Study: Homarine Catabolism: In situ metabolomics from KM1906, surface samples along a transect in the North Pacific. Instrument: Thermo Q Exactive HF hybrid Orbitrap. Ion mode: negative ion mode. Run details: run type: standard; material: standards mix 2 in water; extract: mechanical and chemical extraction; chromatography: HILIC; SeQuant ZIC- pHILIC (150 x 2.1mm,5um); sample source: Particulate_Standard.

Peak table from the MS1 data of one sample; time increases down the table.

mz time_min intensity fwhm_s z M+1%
155.946 16.24 4.6e4 5 - -
143.107 16.26 2.3e5 50 - -
105.045 16.26 2.1e5 23 - -
175.062 16.26 1.3e5 40 - -
165.019 16.26 8.8e4 57 - -
173.046 16.26 8.1e4 16 - -
198.078 16.26 8.0e4 14 - -
80.916 16.26 5.9e4 20 - -
61.970 16.26 5.6e4 7 - -
61.027 16.26 5.6e4 26 - -
143.071 16.26 4.7e4 9 - -
165.040 16.26 4.4e4 14 - -
61.018 16.29 1.9e5 8 - -
212.240 16.29 8.4e4 7 - -
227.058 16.29 8.3e4 25 - -
107.024 16.30 1.2e5 21 - -
91.029 16.32 3.4e5 5 - -
68.013 16.32 2.9e5 22 - -
82.029 16.32 2.4e5 15 - -
92.024 16.32 2.0e5 7 - -
136.051 16.32 1.8e5 9 - -
122.035 16.32 1.4e5 9 - -
107.043 16.32 1.1e5 28 - -
121.040 16.32 9.9e4 21 - -
161.046 16.32 4.6e4 6 - -
123.887 16.32 3.9e4 8 - -
65.013 16.33 2.3e5 10 - -
163.062 16.33 2.1e5 5 - -
66.009 16.33 1.5e5 18 - -
108.019 16.33 1.1e5 22 - -
125.035 16.33 9.8e4 28 - -
97.040 16.33 7.8e4 7 - -
149.046 16.33 6.9e4 10 - -
90.009 16.33 6.2e4 6 - -
172.007 16.35 1.7e5 20 - -
206.163 16.35 6.7e4 5 - -
134.986 16.35 3.6e4 8 - -
82.040 16.36 1.6e5 21 - -
146.072 16.36 6.4e4 5 - -
100.039 16.36 5.0e4 27 - -
